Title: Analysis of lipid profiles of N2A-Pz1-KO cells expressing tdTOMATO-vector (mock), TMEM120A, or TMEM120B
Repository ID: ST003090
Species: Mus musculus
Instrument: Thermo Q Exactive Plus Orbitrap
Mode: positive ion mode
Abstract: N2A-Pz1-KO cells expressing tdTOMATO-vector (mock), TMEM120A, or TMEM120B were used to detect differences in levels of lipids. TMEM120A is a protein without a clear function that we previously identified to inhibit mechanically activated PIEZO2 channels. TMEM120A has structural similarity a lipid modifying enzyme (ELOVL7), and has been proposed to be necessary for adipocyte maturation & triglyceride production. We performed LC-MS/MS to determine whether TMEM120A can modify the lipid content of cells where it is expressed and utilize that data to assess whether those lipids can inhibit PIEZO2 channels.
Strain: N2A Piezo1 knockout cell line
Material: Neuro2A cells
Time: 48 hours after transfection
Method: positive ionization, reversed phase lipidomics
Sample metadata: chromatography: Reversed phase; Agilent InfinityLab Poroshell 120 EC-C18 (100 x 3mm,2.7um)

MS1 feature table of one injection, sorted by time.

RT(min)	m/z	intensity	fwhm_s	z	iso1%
9.64	385.153	1.9e5	14	-	-
9.64	690.431	1.7e5	14	-	-
9.64	691.314	1.7e5	14	-	-
9.65	522.376	1.3e6	9	1	22
9.65	560.311	1.3e6	15	1	33
9.65	303.252	7.5e5	12	1	23
9.65	760.577	6.9e5	11	1	40
9.65	223.205	2.5e5	27	-	-
9.65	636.423	2.3e5	23	-	-
9.65	343.211	2.1e5	11	-	-
9.65	735.407	2.1e5	13	-	-
9.65	439.425	2.0e5	14	-	-
9.65	258.242	2.0e5	10	-	-
9.65	505.341	1.9e5	7	-	-
9.65	524.314	1.6e5	15	-	-
9.65	523.330	1.6e5	7	-	-
9.66	770.480	8.4e5	23	-	-
9.66	552.329	6.3e5	20	-	-
9.66	436.261	2.5e5	9	-	-
9.66	522.386	2.5e5	12	-	-
9.66	408.229	2.4e5	12	-	-
9.66	682.363	1.8e5	6	-	-
9.66	553.386	1.7e5	14	-	-
9.68	464.292	1.7e6	12	-	-
9.68	492.308	1.1e6	19	-	-
9.68	699.371	1.9e5	12	-	-
9.69	352.320	4.5e5	12	1	32
9.71	325.234	5.6e5	12	-	-
9.71	698.459	4.6e5	10	-	-
9.71	254.247	4.1e5	13	-	-
9.71	681.360	3.4e5	10	-	-
9.71	609.459	2.9e5	10	-	-
9.71	486.345	1.7e5	9	-	-
9.71	374.303	1.6e5	8	-	-
9.72	1001.655	1.3e6	16	1	57
9.72	1023.638	1.2e6	17	1	53
9.72	297.239	4.3e5	11	-	-
9.72	638.402	4.0e5	12	1	30
9.72	493.311	2.7e5	15	-	-
9.72	711.504	2.2e5	7	2	63
9.72	320.243	1.9e5	21	-	-
9.72	578.345	1.8e5	24	-	-
9.72	509.333	1.8e5	17	-	-
9.72	249.184	1.6e5	8	-	-
9.72	610.407	1.6e5	11	-	-
9.73	292.284	1.0e6	10	1	19
9.73	983.609	9.3e5	8	1	60
9.73	716.551	8.5e5	17	1	43
9.73	581.428	4.2e5	9	1	31
9.73	567.413	2.7e5	20	-	-
9.73	320.315	2.7e5	13	-	-
9.73	1008.699	2.0e5	11	-	-
9.75	315.174	1.6e6	12	1	33
9.75	650.438	8.2e5	17	1	37
9.75	1005.590	3.3e5	22	-	-
9.75	692.449	2.0e5	12	1	59
9.75	508.303	2.0e5	12	-	-
9.75	689.993	1.8e5	9	-	-
9.75	504.293	1.8e5	10	-	-
9.76	981.591	9.2e5	11	1	47
9.76	587.355	7.1e5	11	1	32
9.76	640.418	4.5e5	8	1	38
9.76	456.308	2.0e5	20	-	-
9.76	1010.627	1.9e5	4	-	-
9.76	253.216	1.8e5	8	-	-
9.76	337.156	1.8e5	17	-	-
9.78	462.296	5.4e5	23	-	-
9.78	308.258	3.4e5	11	-	-
9.78	1003.573	3.1e5	12	1	57
9.78	518.264	2.9e5	12	-	-
9.78	1003.707	2.3e5	5	1	69
9.78	525.276	1.8e5	22	-	-
9.78	360.232	1.8e5	12	-	-
9.78	267.231	1.6e5	8	-	-
9.79	672.525	1.1e6	18	1	43
9.79	480.343	4.3e5	8	-	-
9.79	480.332	3.2e5	9	-	-
9.79	716.447	1.7e5	13	-	-
9.80	694.465	6.1e5	13	1	43
9.80	421.271	4.4e5	17	-	-
9.80	594.352	3.9e5	12	-	-
9.80	961.660	2.7e5	7	1	52
9.80	286.274	2.4e5	20	-	-
9.80	662.438	1.8e5	18	-	-
9.80	573.537	1.7e5	10	-	-
9.82	346.258	1.6e6	25	1	19
9.82	554.323	1.0e6	12	1	26
9.82	983.642	2.6e5	7	1	60
9.82	520.316	2.6e5	10	-	-
9.82	439.282	2.5e5	12	-	-
9.82	443.334	2.3e5	12	-	-
9.82	534.227	2.3e5	12	-	-
9.82	667.478	2.0e5	10	2	98
9.82	248.258	1.6e5	11	-	-
9.83	512.334	3.8e5	13	-	-
9.84	532.338	3.4e5	7	-	-
9.84	379.238	1.6e5	9	-	-
9.86	654.433	1.5e6	11	1	34
9.86	428.373	1.4e6	12	1	32
9.86	269.099	9.5e5	13	1	18
9.86	253.213	3.7e5	13	-	-
9.86	676.415	3.1e5	8	-	-
9.86	645.465	2.8e5	6	2	70
9.89	628.499	1.3e6	14	1	33
9.89	281.248	3.8e5	14	-	-
9.89	351.214	3.1e5	22	-	-
9.89	623.452	2.0e5	9	1	50
9.89	324.289	1.8e5	11	-	-
9.90	385.292	6.2e5	11	1	20
9.90	332.315	5.1e5	11	1	19
9.90	1009.624	2.3e5	16	1	59
9.90	985.625	1.7e5	9	-	-
9.91	438.298	6.4e5	13	1	27
9.91	219.210	2.8e5	13	-	-
9.91	399.308	1.7e5	14	-	-
9.93	394.352	1.2e6	17	1	24
9.93	552.306	8.4e5	13	1	34
9.93	374.363	6.5e5	14	-	-
9.93	287.258	6.1e5	11	1	22
9.93	380.337	4.3e5	10	-	-
9.93	363.310	3.1e5	11	1	27
9.93	464.431	2.4e5	14	-	-
9.93	358.310	1.9e5	11	-	-
9.93	377.326	1.9e5	17	-	-
9.93	390.336	1.8e5	28	-	-
9.93	554.175	1.6e5	11	-	-
9.93	402.227	1.5e5	94	-	-
9.94	309.240	1.4e6	12	1	18
9.94	237.221	7.7e5	13	1	20
9.94	346.295	5.3e5	15	1	21
9.94	862.645	2.7e5	10	1	44
9.94	311.258	2.3e5	15	-	-
9.96	584.473	1.5e6	13	1	35
9.96	351.250	7.4e5	15	-	-
9.96	329.268	6.1e5	15	1	25
9.96	514.350	4.8e5	11	1	27
9.96	317.247	1.9e5	18	-	-
9.96	412.415	1.8e5	12	-	-
9.96	333.239	1.6e5	19	-	-
9.97	601.439	2.4e5	9	2	69
9.97	562.410	1.8e5	11	-	-
9.98	251.125	2.7e5	13	-	-
9.98	401.373	2.7e5	12	-	-
9.98	375.366	1.9e5	12	-	-
9.98	579.928	1.6e5	13	-	-
9.98	374.290	1.6e5	24	-	-
10.00	492.331	2.1e5	9	1	32
10.00	259.205	1.9e5	14	-	-
10.01	668.450	3.6e5	14	1	41
10.01	558.353	2.4e5	20	-	-
10.03	325.321	8.0e5	13	1	20
10.03	263.237	6.4e5	13	1	18
10.03	818.619	3.0e5	12	1	48
10.03	676.454	2.6e5	21	-	-
10.03	579.426	2.1e5	10	-	-
10.03	652.455	2.0e5	13	-	-
10.03	311.305	1.7e5	11	-	-
10.04	536.371	1.3e6	24	1	27
10.04	498.277	5.4e5	17	1	31
10.04	454.389	2.2e5	13	-	-
10.04	428.198	1.6e5	19	-	-
10.05	540.447	1.5e6	18	1	30
10.05	582.413	1.3e6	13	1	32
10.05	350.326	7.3e5	18	1	26
10.05	683.468	3.0e5	32	-	-
10.05	604.395	2.7e5	11	1	25
10.05	333.300	2.4e5	18	-	-
10.05	420.404	2.3e5	18	1	29
10.05	340.393	1.7e5	13	-	-
10.05	557.413	1.7e5	10	2	83
10.07	512.292	5.7e5	16	1	30
10.07	282.270	1.6e5	12	-	-
10.08	279.232	5.6e5	21	1	22
10.08	774.593	3.9e5	12	1	50
10.08	420.332	3.6e5	24	1	25
10.08	339.250	2.4e5	13	1	31
10.10	681.361	2.3e5	12	-	-
10.10	317.268	2.1e5	13	-	-
10.11	411.172	5.8e5	18	-	-
10.11	535.400	1.7e5	10	2	54
10.12	297.278	9.3e5	13	1	21
10.12	550.288	4.0e5	13	1	24
10.12	427.303	3.3e5	16	1	25
10.12	337.272	2.9e5	14	1	21
10.12	408.259	1.9e5	13	-	-
10.12	699.371	1.9e5	11	-	-
10.12	405.321	1.7e5	15	-	-
10.15	496.421	1.6e6	12	1	28
10.15	272.258	7.2e5	11	1	17
10.15	464.313	1.7e5	12	-	-
10.17	730.567	4.9e5	13	1	47
10.17	668.347	3.2e5	13	1	45
10.17	425.302	3.1e5	16	-	-
10.17	675.261	3.0e5	11	1	34
10.17	697.338	2.9e5	13	1	41
10.17	596.356	2.0e5	11	-	-
10.18	466.329	1.1e6	13	1	26
10.18	697.362	5.1e5	11	1	39
10.18	306.300	3.2e5	14	-	-
10.18	420.310	3.2e5	11	-	-
